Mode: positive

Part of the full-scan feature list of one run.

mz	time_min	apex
989.536	14.36	1.3e1
965.534	14.36	1.2e1
689.133	14.36	1.0e1
578.592	14.36	7.6e0
621.627	14.36	7.3e0
450.282	14.37	1.9e1
478.439	14.37	1.1e1
271.104	14.38	4.1e1
304.980	14.38	2.6e1
291.621	14.38	2.1e1
245.889	14.38	2.0e1
537.193	14.38	1.3e1
146.985	14.38	9.9e0
271.599	14.38	8.1e0
485.298	14.38	5.1e1
141.991	14.38	3.4e1
636.679	14.38	9.1e0
114.023	14.38	8.1e0
580.215	14.39	1.9e1
682.150	14.39	1.1e1
102.512	14.39	8.1e0
302.990	14.40	5.6e1
182.968	14.40	3.9e1
542.204	14.40	2.9e1
270.608	14.40	2.2e1
344.019	14.40	7.1e0
137.974	14.41	9.5e0
435.267	14.41	9.1e0
543.221	14.42	3.2e1
115.969	14.42	2.1e1
110.022	14.42	1.9e1
512.251	14.42	1.9e1
101.512	14.42	1.7e1
142.996	14.42	1.4e1
101.012	14.43	1.3e1
102.132	14.43	1.1e1
154.967	14.43	8.1e0
508.287	14.44	1.8e1
270.602	14.44	1.7e1
486.288	14.44	1.4e1
140.964	14.44	1.2e1
564.578	14.44	9.1e0
114.018	14.44	8.1e0
113.969	14.45	1.4e1
542.221	14.46	2.6e1
304.984	14.46	2.3e1
506.277	14.46	1.7e1
550.557	14.46	8.1e0
367.201	14.47	4.1e1
540.200	14.47	3.3e1
417.245	14.47	1.1e1
580.591	14.47	9.1e0
183.972	14.47	9.1e0
114.018	14.48	8.1e0
622.620	14.48	8.1e0
100.018	14.49	1.8e1
138.978	14.49	1.4e1
536.216	14.49	1.2e1
622.635	14.49	7.2e0
614.513	14.49	1.8e1
141.985	14.50	4.2e1
968.551	14.51	1.3e1
137.970	14.51	8.1e0
483.289	14.52	2.3e1
110.022	14.52	1.9e1
537.195	14.52	1.1e1
590.563	14.52	1.0e1
292.629	14.52	7.6e0
685.143	14.53	1.9e1
536.185	14.53	1.2e1
574.533	14.53	7.1e0
639.154	14.55	1.9e1
538.536	14.55	1.4e1
102.130	14.55	8.5e0
536.523	14.55	8.1e0
101.013	14.56	1.1e1
182.971	14.57	3.8e1
540.207	14.57	2.4e1
506.262	14.57	1.6e1
271.607	14.57	1.5e1
646.622	14.57	1.0e1
449.270	14.58	4.8e1
337.281	14.58	2.0e1
570.480	14.58	1.5e1
581.219	14.58	7.1e0
291.623	14.59	1.9e1
453.801	14.59	1.2e1
138.984	14.59	1.2e1
243.892	14.60	4.6e1
417.250	14.60	1.4e1
594.599	14.60	1.2e1
484.271	14.60	8.1e0
114.017	14.61	1.0e1
449.280	14.62	4.6e1
543.209	14.62	2.9e1
520.499	14.62	1.5e1
582.592	14.63	1.1e1
738.381	14.64	4.2e1
636.313	14.64	3.4e1
101.512	14.64	1.3e1
102.135	14.64	1.0e1
545.194	14.65	9.1e0
682.385	14.65	5.0e1
388.148	14.65	2.9e1
721.388	14.65	2.6e1
494.482	14.65	1.4e1
302.990	14.66	4.4e1
367.637	14.66	3.4e1
101.074	14.66	3.4e1
368.628	14.66	1.6e1
969.579	14.66	1.4e1
290.618	14.67	2.1e1
565.569	14.67	9.3e0
183.974	14.67	9.1e0
141.963	14.68	2.3e1
115.970	14.68	2.2e1
588.255	14.68	1.4e1
449.277	14.69	4.2e1
483.276	14.69	2.9e1
687.157	14.69	2.0e1
524.524	14.69	1.6e1
566.590	14.69	1.5e1
648.673	14.69	1.1e1
549.524	14.69	8.1e0
537.204	14.70	1.5e1
144.985	14.70	1.2e1
545.408	14.70	1.1e1
244.896	14.70	1.0e1
256.922	14.71	1.4e1
483.290	14.72	3.1e1
480.458	14.72	1.0e1
965.551	14.72	1.0e1
223.997	14.73	3.2e1
494.474	14.73	2.5e1
508.283	14.73	1.9e1
492.472	14.73	1.1e1
117.966	14.73	1.1e1
141.991	14.74	4.4e1
271.105	14.74	2.2e1
184.996	14.75	5.3e1
485.303	14.75	4.4e1
578.216	14.75	1.4e1
636.659	14.75	1.4e1
141.002	14.76	4.6e1
543.204	14.76	3.2e1
550.544	14.76	1.6e1
604.584	14.76	1.3e1
624.654	14.76	1.4e1
594.609	14.76	1.4e1
568.610	14.76	1.2e1
302.989	14.77	3.9e1
182.975	14.77	3.9e1
354.349	14.77	3.2e1
542.219	14.77	2.3e1
113.969	14.77	1.4e1
592.594	14.77	1.3e1
633.629	14.77	8.1e0
284.926	14.78	2.9e1
564.561	14.78	2.0e1
715.202	14.78	9.9e0
630.628	14.78	9.1e0
286.912	14.79	1.9e1
483.282	14.79	1.7e1
569.607	14.79	9.1e0
606.613	14.80	1.5e1
526.438	14.80	1.0e1
138.987	14.81	9.4e0
486.510	14.81	9.1e0
648.657	14.82	1.6e1
480.459	14.82	1.6e1
245.892	14.82	3.5e1
352.192	14.82	2.8e1
313.924	14.82	1.3e1
448.257	14.83	2.5e1
505.264	14.84	4.2e1
650.669	14.84	1.5e1
223.996	14.85	3.0e1
337.293	14.85	2.3e1
594.602	14.85	2.2e1
512.531	14.85	2.0e1
286.917	14.85	2.0e1
110.020	14.86	2.1e1
506.484	14.86	1.6e1
687.146	14.86	1.3e1
652.659	14.86	1.1e1
146.983	14.86	1.1e1
494.490	14.87	2.2e1
522.506	14.87	1.9e1
508.290	14.87	1.7e1
138.987	14.87	2.6e1
453.809	14.87	2.0e1
592.588	14.87	1.9e1
338.358	14.87	1.6e1
245.886	14.88	3.8e1
101.510	14.88	1.5e1
576.569	14.88	1.4e1
672.664	14.88	1.2e1
564.554	14.89	2.3e1
542.220	14.89	2.0e1
224.000	14.90	3.5e1
